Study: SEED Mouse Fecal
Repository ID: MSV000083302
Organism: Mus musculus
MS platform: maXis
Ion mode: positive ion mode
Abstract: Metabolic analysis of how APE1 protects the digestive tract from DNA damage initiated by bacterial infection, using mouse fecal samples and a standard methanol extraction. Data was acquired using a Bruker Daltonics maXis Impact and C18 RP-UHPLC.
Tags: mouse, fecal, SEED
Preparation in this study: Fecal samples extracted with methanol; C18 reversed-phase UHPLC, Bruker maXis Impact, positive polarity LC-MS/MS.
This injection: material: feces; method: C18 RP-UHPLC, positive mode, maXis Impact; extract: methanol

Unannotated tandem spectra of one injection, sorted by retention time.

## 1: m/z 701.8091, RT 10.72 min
mz,intensity
123.0414,5
137.0569,3
175.1306,2
181.0835,2
193.0831,2
195.0980,2
197.0773,3
209.0760,2
237.1106,2
255.1224,3
267.1194,2
311.1458,1
323.1457,2
329.1553,3
341.1589,2
369.1881,2
387.2000,2
409.2655,2
431.2812,2
447.2915,2
467.3072,1
489.3202,2
505.3326,2
563.3756,2
679.4610,2
698.6334,2
699.5910,3
701.8080,100

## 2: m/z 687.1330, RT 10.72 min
mz,intensity
117.0904,2
123.0420,6
137.0574,5
175.1332,2
181.0843,2
193.0834,2
195.0989,2
197.0790,2
209.0767,2
237.1091,3
255.1198,4
329.1541,5
369.1883,2
380.2442,2
381.1909,2
389.2499,2
409.2629,4
438.2846,3
447.2921,4
467.3028,3
496.3307,3
505.3335,2
621.4177,3
679.4564,3
685.3456,2
685.4329,4
685.5724,4
687.1318,100

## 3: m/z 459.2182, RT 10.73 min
mz,intensity
121.0605,21
123.0407,100
123.0796,17
137.0574,61
138.0629,14
165.0530,16
177.0860,15
179.0673,20
181.0826,57
183.0623,50
193.0801,20
195.1004,17
197.0792,43
209.0758,19
211.0919,16
221.1154,18
237.1091,28
239.0876,13
253.1017,19
255.1197,74
267.1177,12
269.1340,35
295.1510,12
325.1620,17
329.1543,21
403.2827,22
457.2332,18
457.3345,18

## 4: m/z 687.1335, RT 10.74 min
mz,intensity
117.0898,3
123.0418,2
137.0574,2
175.1336,1
181.0829,2
197.0779,2
255.1192,2
313.1978,1
329.1559,3
351.2226,1
380.2443,2
389.2512,3
409.2655,2
438.2863,4
438.7874,2
447.2903,4
467.3071,3
467.8067,2
496.3266,2
505.3328,3
525.3460,2
554.3678,1
563.3765,2
621.4131,2
679.4576,3
685.4333,2
685.5668,2
687.1323,100

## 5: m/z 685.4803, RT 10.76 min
mz,intensity
117.0898,46
123.0407,51
137.0574,37
175.1321,40
181.0836,43
186.1230,52
195.0989,40
197.0785,43
313.1966,38
329.1564,50
351.2245,40
380.2443,82
380.7461,49
389.2511,87
409.2666,89
409.7665,54
438.2874,100
438.7882,58
447.2904,93
467.3086,72
467.8089,57
496.3260,53
496.8282,42
505.3347,79
525.3455,52
563.3754,61
621.4182,47
679.4586,93

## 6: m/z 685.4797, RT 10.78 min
mz,intensity
117.0910,50
123.0405,59
175.1312,44
181.0815,27
186.1228,37
233.1729,30
237.1071,31
329.1565,26
380.2431,39
380.7448,33
389.2499,68
409.2646,71
409.7668,47
438.2866,78
438.7865,43
447.2887,100
467.3044,69
467.8055,50
496.3250,75
496.8278,42
505.3323,57
525.3496,41
554.3708,26
563.3728,62
621.4167,60
622.4196,25
679.4583,84
680.4642,26

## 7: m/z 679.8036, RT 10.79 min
mz,intensity
117.0906,54
123.0404,41
175.1326,40
181.0820,33
186.1232,31
197.0782,41
233.1742,32
255.1171,29
313.1978,40
351.2232,31
380.2421,58
380.7426,26
389.2470,63
409.2651,77
409.7674,39
438.2863,100
438.7861,39
447.2918,96
467.3064,90
467.8079,32
496.3274,52
496.8275,37
505.3318,58
525.3493,68
554.3649,35
563.3756,47
583.3915,30
621.4130,61

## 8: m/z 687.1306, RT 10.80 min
mz,intensity
117.0902,1
123.0409,1
157.1027,1
175.1311,1
329.1560,1
331.2093,1
351.2237,1
380.2431,2
389.2494,2
409.2643,3
409.7654,1
438.2856,3
438.7883,1
447.2903,3
467.3064,3
467.8057,1
496.3259,2
496.8278,1
505.3292,2
525.3473,2
554.3701,1
563.3713,2
621.4132,2
679.4575,3
680.4569,1
685.4334,1
685.5629,1
687.1304,100

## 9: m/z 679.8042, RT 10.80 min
mz,intensity
117.0896,39
123.0412,32
175.1313,36
181.0819,26
186.1233,35
197.0779,27
233.1745,26
255.1196,27
313.1974,36
329.1560,25
331.2094,28
351.2219,36
371.2350,26
380.2429,58
389.2489,67
409.2647,77
409.7644,29
438.2865,88
438.7842,42
447.2898,75
467.3041,100
467.8073,37
496.3259,57
496.8270,37
505.3282,51
525.3463,67
563.3708,39
621.4143,42

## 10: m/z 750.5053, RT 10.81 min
mz,intensity
117.0906,1
123.0401,2
157.1225,1
181.0817,1
183.0619,1
193.0815,1
195.0982,1
197.0785,2
209.0785,2
211.0920,1
237.1081,1
255.1185,2
329.1534,2
357.1521,1
359.2191,1
385.1771,1
387.2018,2
388.2424,1
403.1893,1
417.2631,1
431.2712,1
443.2236,1
453.2921,1
467.3054,1
475.3027,2
504.3227,1
737.4962,1
750.5034,100

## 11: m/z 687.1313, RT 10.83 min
mz,intensity
117.0907,1
123.0408,1
157.1022,1
175.1323,1
186.1226,1
313.1964,1
329.1551,1
380.2441,2
380.7431,1
389.2494,2
409.2643,2
409.7648,1
438.2853,3
438.7845,1
447.2895,2
467.3053,3
467.8069,1
496.3264,2
496.8284,1
505.3320,2
525.3461,2
525.8492,1
554.3694,1
563.3744,2
621.4150,2
622.4188,1
679.4567,2
687.1305,100

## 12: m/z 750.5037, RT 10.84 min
mz,intensity
117.0910,1
123.0415,2
137.0558,1
175.1309,1
181.0826,2
195.0964,1
197.0769,2
209.0776,1
233.1735,1
255.1181,2
329.1536,2
380.2430,1
385.1788,1
387.1984,1
405.2471,1
417.2606,1
438.2839,1
443.2257,1
447.2865,2
467.3037,1
475.8087,1
496.3275,2
504.3239,2
505.3309,1
533.3497,1
679.4546,1
737.4950,1
750.5034,100

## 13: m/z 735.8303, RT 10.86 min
mz,intensity
117.0902,1
123.0417,3
137.0578,1
157.1209,1
179.0703,2
195.0984,2
197.0757,2
209.0756,2
211.0957,1
215.1432,1
237.1078,1
255.1178,2
295.1512,2
329.1553,2
395.2482,1
403.1908,1
415.1920,2
447.2892,2
453.7926,1
467.3047,2
482.3112,2
511.3331,1
679.4557,2
686.7956,2
687.1307,4
687.4636,3
687.8030,1
735.8282,100

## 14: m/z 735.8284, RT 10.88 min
mz,intensity
123.0422,2
137.0573,2
181.0842,1
193.0843,1
195.0993,1
197.0782,2
209.0767,2
211.0934,2
237.1078,2
255.1192,2
271.1139,1
329.1553,2
395.2481,2
403.1903,1
409.2651,1
415.1943,1
424.2690,1
447.2880,1
453.2885,1
467.3073,2
482.3134,2
505.3283,1
540.3499,2
679.4546,1
687.1319,3
687.4670,2
709.4636,1
735.8282,100

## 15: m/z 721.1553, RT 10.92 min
mz,intensity
123.0408,6
137.0556,2
175.1322,2
181.0847,3
183.0606,2
193.0805,2
195.0964,2
197.0759,4
209.0762,2
253.1039,2
255.1193,3
269.1366,2
329.1550,4
345.1510,2
380.2449,2
387.1931,2
389.2491,2
399.1928,2
403.1934,3
409.2657,2
431.2764,3
438.2822,2
505.3291,2
718.7086,2
718.9641,3
719.2217,2
719.3475,2
721.1531,100

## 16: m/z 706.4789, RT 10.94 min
mz,intensity
123.0417,4
181.0815,2
186.1243,2
195.0956,2
197.0771,2
211.0939,2
251.1245,2
255.1205,3
271.1140,2
329.1577,4
380.2429,2
389.2496,2
399.1961,2
403.1930,2
409.2634,3
409.7668,2
438.2859,3
447.2898,2
467.3053,3
496.3279,3
505.3372,2
525.3466,2
554.3706,2
563.3713,2
621.4133,2
679.4565,3
687.1304,2
706.4782,100

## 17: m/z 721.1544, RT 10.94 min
mz,intensity
117.0901,1
123.0417,3
137.0575,2
175.1308,1
181.0825,2
193.0828,2
195.0980,2
197.0780,2
209.0758,2
211.0923,1
237.1093,1
255.1196,2
267.1187,2
313.1634,1
329.1557,2
343.1728,1
403.1879,2
415.1932,1
431.2769,3
433.2724,1
447.2857,1
460.2965,2
467.3091,1
489.3175,2
505.3329,2
665.4375,2
718.7162,2
721.1539,100

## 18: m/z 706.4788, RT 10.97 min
mz,intensity
117.0894,1
123.0417,2
181.0828,1
186.1227,1
197.0769,2
211.0927,1
255.1200,2
329.1563,2
351.2214,1
380.2440,2
389.2491,2
403.1944,1
409.2646,2
409.7690,1
438.2858,3
438.7896,1
447.2915,2
448.2945,1
467.3073,2
467.8078,1
496.3260,2
505.3333,2
525.3483,2
563.3762,1
621.4167,2
679.4548,2
680.4581,1
706.4777,100

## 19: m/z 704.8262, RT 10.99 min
mz,intensity
117.0903,32
123.0409,29
157.1026,25
175.1310,23
197.0767,27
233.1718,25
329.1556,28
351.2220,36
380.2442,75
380.7424,23
389.2493,60
409.2649,100
409.7666,28
438.2851,95
438.7872,42
447.2916,66
467.3076,61
467.8088,45
496.3261,50
496.8308,38
505.3299,59
525.3467,51
525.8514,27
554.3690,35
563.3747,47
621.4169,49
679.4583,73
680.4545,25

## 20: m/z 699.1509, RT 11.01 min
mz,intensity
117.0904,48
123.0406,48
137.0564,36
175.1330,49
193.0821,35
233.1751,28
255.1191,32
351.2234,32
380.2448,79
389.2501,45
409.2626,80
409.7655,30
438.2867,100
438.7871,40
447.2915,69
467.3034,83
467.8107,46
496.3258,71
496.8310,47
505.3318,51
525.3473,59
554.3673,29
554.8719,34
563.3743,51
621.4203,34
679.4609,51
696.7063,46
697.6381,33

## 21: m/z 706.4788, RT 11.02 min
mz,intensity
117.0903,1
157.1027,1
175.1325,1
186.1231,1
313.1971,1
329.1558,1
331.2078,1
351.2222,1
380.2437,2
380.7428,1
389.2495,2
409.2653,3
409.7655,1
438.2847,2
438.7877,1
447.2915,2
467.3061,2
467.8066,2
496.3269,2
496.8282,1
505.3323,2
525.3466,2
525.8506,1
554.3679,1
563.3749,1
621.4142,2
679.4573,2
706.4783,100

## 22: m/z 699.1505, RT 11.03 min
mz,intensity
117.0911,40
123.0408,35
157.1029,26
175.1325,36
186.1226,29
197.0778,22
233.1739,23
351.2224,28
380.2430,63
380.7447,24
389.2508,59
409.2639,76
409.7644,32
438.2862,100
438.7842,39
447.2908,69
467.3076,82
467.8074,32
496.3278,55
496.8264,26
505.3337,39
525.3462,54
554.3663,38
554.8692,23
563.3732,43
621.4141,30
679.4592,45
697.6368,28

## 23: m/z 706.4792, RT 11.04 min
mz,intensity
117.0903,1
123.0413,1
175.1317,1
186.1235,1
351.2226,1
371.2372,1
380.2424,2
389.2494,2
409.2646,3
409.7654,1
438.2834,2
438.7863,1
447.2913,2
467.3056,3
467.8083,1
496.3271,2
496.8287,1
505.3315,2
525.3476,2
525.8469,1
554.3679,1
554.8719,1
563.3752,1
583.3894,1
621.4157,2
679.4573,2
680.4575,1
706.4786,100

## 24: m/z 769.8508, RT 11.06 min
mz,intensity
123.0418,3
137.0581,2
181.0844,2
195.0991,1
197.0755,1
209.0780,1
221.1158,2
223.0916,1
237.1095,2
251.1250,1
255.1182,2
267.1242,1
295.1524,1
329.1579,1
359.2166,1
403.1910,1
409.2667,2
417.2623,1
438.2876,2
446.2822,1
447.2869,1
467.3018,2
475.2968,1
496.3247,2
504.3220,1
540.3523,1
767.3671,2
769.8517,100

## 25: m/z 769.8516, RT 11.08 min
mz,intensity
117.0928,1
123.0409,3
181.0830,3
195.0971,2
197.0755,1
209.0757,1
211.0954,2
223.0922,1
237.1085,2
255.1201,2
285.1315,1
293.1390,1
295.1509,1
329.1539,2
381.1855,1
383.1676,1
385.1824,1
388.2378,1
403.1928,1
415.1904,1
417.2593,2
446.2830,1
467.3072,1
475.3051,1
533.3513,1
562.3647,1
767.3761,1
769.8514,100

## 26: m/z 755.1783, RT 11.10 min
mz,intensity
123.0426,3
137.0571,2
175.1318,1
179.0674,1
181.0847,3
193.0841,2
197.0808,2
209.0761,2
223.0915,1
237.1107,1
255.1179,2
295.1500,2
329.1567,2
389.2496,1
395.2477,1
397.1813,1
409.2630,1
424.2751,1
424.7702,1
437.2093,1
438.2872,1
453.2943,1
598.3907,1
706.1415,3
706.4793,5
706.8122,4
753.3893,2
755.1761,100

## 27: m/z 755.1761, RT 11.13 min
mz,intensity
123.0413,2
137.0573,2
177.0915,1
181.0849,1
193.0818,1
195.0988,1
197.0782,2
209.0779,1
211.0965,2
223.0941,1
237.1076,2
267.1204,1
325.1590,2
381.1917,1
387.1997,1
395.2537,1
409.2624,1
438.2868,1
453.2908,1
460.2923,1
467.3061,1
511.3329,2
525.3502,1
706.1429,1
706.4799,2
706.8124,2
753.3937,1
755.1770,100

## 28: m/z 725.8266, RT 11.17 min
mz,intensity
123.0421,4
137.0567,2
183.0647,2
193.0837,2
195.0985,2
197.0784,2
209.0781,2
237.1107,2
251.1228,2
255.1234,2
267.1192,2
295.1534,2
329.1578,2
385.1841,2
389.2473,2
403.1929,1
409.2592,2
438.2838,3
447.2890,2
467.3065,3
496.3259,2
525.3459,2
554.3708,2
685.4338,11
686.4355,5
706.4770,2
722.4748,2
725.8254,100

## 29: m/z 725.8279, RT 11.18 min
mz,intensity
117.0910,2
123.0406,3
137.0570,2
181.0823,2
186.1223,1
195.0980,2
197.0780,2
209.0764,1
237.1106,2
255.1176,2
329.1569,2
389.2484,2
409.2642,4
438.2861,3
438.7885,1
447.2918,2
467.3058,2
467.8090,2
496.3251,2
505.3317,2
525.3506,2
554.3672,2
563.3743,1
621.4138,2
679.4575,2
685.4333,6
686.4324,4
725.8273,100

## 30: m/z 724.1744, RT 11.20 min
mz,intensity
117.0907,23
123.0408,35
181.0821,24
197.0764,26
237.1085,24
255.1187,26
295.1504,23
329.1552,25
351.2212,32
380.2455,35
389.2471,33
409.2663,42
438.2859,41
438.7893,34
447.2894,41
467.3060,54
467.8091,33
496.3261,46
496.8342,27
505.3340,35
525.3491,36
525.8471,24
554.3657,27
621.4167,24
679.4545,41
685.4323,100
686.4363,25
722.4751,28

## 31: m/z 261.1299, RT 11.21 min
mz,intensity
111.0824,6
133.0633,3
161.0983,4
259.1160,6
261.1283,100

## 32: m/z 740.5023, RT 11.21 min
mz,intensity
117.0909,1
123.0411,4
137.0573,2
165.0535,1
181.0831,3
193.0824,2
195.0971,2
197.0775,2
209.0768,2
211.0942,1
237.1069,2
255.1183,2
267.1211,2
311.1454,2
323.1424,2
329.1554,2
381.1842,2
385.1829,2
387.1998,2
438.2857,1
447.2881,2
467.3062,2
496.3324,1
525.3483,1
679.4565,2
723.4863,1
737.4913,1
740.5016,100

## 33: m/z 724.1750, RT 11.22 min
mz,intensity
117.0902,32
123.0416,36
137.0570,28
175.1329,29
197.0764,37
255.1200,30
351.2209,29
380.2431,49
380.7440,28
389.2477,61
403.1925,32
409.2648,100
409.7665,28
438.2860,89
438.7899,40
447.2903,75
467.3063,83
467.8072,35
496.3249,74
496.8274,37
505.3300,53
525.3454,36
554.3682,34
563.3755,36
621.4125,63
679.4536,43
685.4328,96
686.4359,40

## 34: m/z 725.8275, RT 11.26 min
mz,intensity
117.0905,1
123.0416,1
186.1234,1
351.2230,1
371.2401,1
380.2451,2
389.2500,2
409.2658,2
409.7663,1
438.2877,3
438.7884,2
447.2919,2
467.3066,3
467.8088,2
496.3286,3
496.8292,1
505.3327,2
525.3499,2
525.8521,1
554.3691,1
554.8718,1
563.3726,1
583.3932,1
612.4114,1
621.4153,2
679.4596,2
685.4333,2
725.8275,100

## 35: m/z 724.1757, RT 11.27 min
mz,intensity
117.0899,41
123.0418,29
175.1322,29
186.1230,22
331.2091,29
351.2241,23
371.2393,28
380.2454,57
389.2487,64
409.2666,70
409.7681,43
438.2866,75
438.7868,50
447.2913,59
467.3069,100
467.8099,50
496.3268,70
496.8272,29
505.3322,54
525.3494,51
525.8508,27
554.3676,43
563.3728,49
583.3871,26
621.4184,55
679.4590,70
680.4585,26
685.4354,52

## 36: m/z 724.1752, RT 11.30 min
mz,intensity
117.0903,41
123.0420,42
157.1018,32
175.1332,33
233.1747,29
313.1987,31
351.2252,36
371.2406,30
380.2441,58
389.2495,63
409.2672,93
409.7670,41
438.2854,95
438.7877,42
447.2910,88
467.3047,100
467.8073,31
496.3279,80
496.8298,61
505.3324,55
525.3501,64
525.8502,31
554.3680,48
563.3771,47
583.3906,31
621.4153,45
679.4561,64
685.4337,55

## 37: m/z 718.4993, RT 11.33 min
mz,intensity
117.0908,41
123.0409,48
137.0571,33
181.0839,25
197.0767,40
237.1087,25
267.1195,29
329.1575,37
351.2241,31
380.2446,77
389.2505,52
409.2677,70
409.7679,27
438.2880,100
438.7905,39
447.2930,47
467.3073,89
467.8084,34
496.3270,83
496.8309,41
505.3344,37
525.3490,73
525.8524,24
554.3691,46
563.3724,33
583.3923,31
621.4147,47
679.4572,40

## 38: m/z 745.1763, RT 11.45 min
mz,intensity
123.0417,3
137.0576,2
181.0832,2
195.0988,1
197.0785,2
209.0789,2
237.1107,1
255.1205,2
329.1577,1
380.2471,1
385.1799,2
387.1987,1
389.2525,2
409.2658,3
409.7696,2
427.2256,1
438.2904,3
447.2956,2
467.3089,3
467.8082,2
496.3298,3
505.3318,1
525.3511,2
621.4136,1
679.4565,2
737.4984,2
743.3546,1
745.1765,100

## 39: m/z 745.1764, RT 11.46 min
mz,intensity
117.0919,1
123.0418,3
181.0823,1
186.1246,1
195.0989,1
197.0787,2
209.0791,1
237.1107,1
255.1217,2
311.1466,1
329.1572,2
380.2437,2
389.2516,2
409.2675,2
438.2863,2
438.7857,1
447.2918,2
467.3100,2
467.8120,2
496.3300,3
496.8280,2
505.3360,1
525.3486,2
554.3740,1
563.3734,1
679.4591,1
737.5074,1
745.1764,100

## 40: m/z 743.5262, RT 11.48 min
mz,intensity
117.0902,39
123.0425,64
175.1327,38
181.0838,40
186.1240,38
197.0782,46
209.0758,34
255.1198,43
329.1552,35
371.2408,46
380.2493,58
389.2510,64
409.2651,60
438.2875,100
438.7907,42
447.2921,45
467.3092,81
496.3296,75
496.8325,44
505.3345,35
525.3514,54
525.8515,47
554.3750,40
563.3785,52
621.4142,46
679.4582,54
737.5027,66
741.6528,34

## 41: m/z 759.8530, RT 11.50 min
mz,intensity
123.0416,3
137.0574,4
181.0844,3
193.0831,2
195.0985,3
197.0790,3
209.0826,2
211.0942,2
221.1134,2
237.1082,2
253.1052,2
255.1203,4
295.1544,2
325.1672,1
329.1574,3
381.1913,2
387.2033,2
399.2054,2
403.1997,2
415.1987,2
427.2300,2
460.2998,1
467.3090,2
525.3531,2
737.4967,2
757.3823,2
757.6399,1
759.8518,100

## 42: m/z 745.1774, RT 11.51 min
mz,intensity
117.0914,1
123.0424,1
157.1039,1
175.1327,1
186.1243,1
255.1212,1
351.2226,1
371.2396,1
380.2452,2
389.2522,1
409.2669,2
409.7669,1
438.2868,3
438.7917,1
447.2925,2
467.3081,3
467.8102,1
496.3293,2
496.8289,2
505.3368,1
525.3505,2
554.3720,1
563.3746,1
621.4202,1
679.4589,2
737.4989,2
738.5034,1
745.1772,100

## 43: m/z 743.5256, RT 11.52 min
mz,intensity
117.0913,47
123.0420,43
137.0576,34
186.1242,32
195.0988,33
237.1100,38
351.2249,31
380.2461,55
389.2503,62
409.2657,89
409.7683,36
438.2894,85
438.7893,40
447.2909,59
467.3106,100
467.8106,44
496.3276,90
496.8328,44
505.3325,48
525.3505,55
525.8512,31
554.3728,35
563.3772,39
583.3958,38
612.4103,31
621.4200,52
679.4585,49
737.5067,53

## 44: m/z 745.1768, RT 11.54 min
mz,intensity
117.0908,1
123.0416,1
186.1246,1
313.1999,1
351.2236,1
380.2471,2
380.7484,1
389.2508,1
409.2668,2
409.7690,1
438.2883,2
438.7884,1
447.2935,2
467.3081,3
467.8118,1
496.3281,2
496.8323,1
505.3336,1
525.3499,2
525.8544,1
554.3706,2
563.3763,1
583.3892,1
621.4167,1
679.4628,1
737.5005,2
738.5051,1
745.1767,100

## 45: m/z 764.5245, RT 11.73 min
mz,intensity
123.0417,3
137.0574,1
181.0843,1
195.0989,1
197.0777,2
209.0818,1
223.0957,1
237.1110,1
253.1051,1
255.1214,2
385.1862,1
387.1968,1
389.2519,2
403.1930,2
409.2657,2
438.2898,3
447.2964,2
467.3082,2
467.8131,1
496.3270,2
496.8313,2
525.3470,2
525.8510,1
554.3702,1
621.4200,1
679.4590,2
737.5031,2
764.5248,100

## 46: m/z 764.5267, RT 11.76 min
mz,intensity
117.0916,1
123.0427,2
181.0842,1
197.0781,1
255.1227,2
329.1599,1
380.2469,2
380.7507,1
385.1847,1
387.1997,1
389.2525,2
409.2670,3
438.2894,2
438.7918,1
447.2998,2
467.3084,3
467.8118,1
496.3314,3
496.8337,1
505.3363,1
525.3516,2
525.8569,1
554.3724,2
563.3831,1
583.8969,1
621.4227,1
737.5079,1
764.5264,100

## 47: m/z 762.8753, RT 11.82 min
mz,intensity
117.0910,50
123.0422,50
137.0578,36
175.1324,37
313.2001,37
371.2438,36
380.2489,43
389.2517,53
409.2689,72
409.7685,37
438.2878,82
438.7879,55
447.2931,54
467.3113,100
467.8070,52
468.3138,32
496.3311,92
496.8325,51
505.3362,52
525.3572,64
554.3783,60
554.8746,45
563.3766,45
583.3925,49
612.4158,37
621.4157,51
679.4601,47
737.5015,74

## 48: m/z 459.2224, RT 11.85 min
mz,intensity
121.0626,26
123.0418,100
137.0582,37
138.0664,14
165.0534,23
177.0877,19
179.0675,17
179.1069,16
181.0849,65
183.0641,26
193.0859,19
195.1004,46
197.0792,47
209.0794,33
211.0944,19
223.0939,16
235.1342,15
237.1108,21
239.0892,16
251.1265,23
253.1080,36
253.1397,19
255.1209,74
269.1388,42
329.1565,15
457.2402,15
457.3450,33
459.2156,16

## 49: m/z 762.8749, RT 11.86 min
mz,intensity
117.0913,29
123.0421,36
137.0558,30
175.1337,29
197.0790,35
209.0796,29
255.1229,27
313.1995,31
351.2267,33
380.2481,48
385.1817,28
389.2509,50
409.2690,81
438.2891,93
447.2956,67
467.3065,76
467.8121,45
496.3323,100
496.8340,46
505.3385,42
525.3505,77
554.3732,60
563.3775,30
583.3954,46
621.4211,48
679.4651,56
737.5026,65
738.5055,32

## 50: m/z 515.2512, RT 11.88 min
mz,intensity
123.0423,100
137.0579,44
165.0536,18
177.0898,24
179.0681,33
181.0847,88
183.0642,26
193.0848,34
195.1001,69
197.0794,71
209.0806,55
211.0953,33
221.1155,22
223.0950,23
235.1321,23
237.1115,45
239.0884,22
251.1268,27
253.1073,18
255.1213,51
267.1227,22
269.1385,22
271.1138,22
295.1521,22
325.1656,27
329.1606,20
513.2666,43
513.3881,18

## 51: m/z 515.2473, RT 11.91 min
mz,intensity
121.0614,18
123.0419,100
137.0585,38
138.0648,19
177.0918,19
179.0684,18
181.0848,59
183.0622,17
191.0697,16
193.0850,25
195.1010,35
197.0790,30
209.0797,43
211.0951,18
223.0949,21
235.1318,18
237.1121,41
251.0903,17
251.1276,25
253.1069,16
255.1218,34
256.2635,24
267.1234,24
269.1367,21
271.1160,20
311.1512,19
325.1659,23
513.2680,20

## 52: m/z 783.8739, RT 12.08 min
mz,intensity
123.0423,3
137.0588,1
175.1323,1
181.0832,2
193.0859,1
195.1010,1
197.0789,2
209.0782,1
211.0948,2
237.1111,1
255.1206,2
267.1193,1
271.1144,1
311.1482,1
329.1603,1
380.2441,2
409.2651,2
438.2910,2
438.7935,1
447.2909,1
467.3136,2
496.3324,2
496.8261,1
525.3499,2
554.3681,1
583.3967,1
781.4241,1
783.8726,100
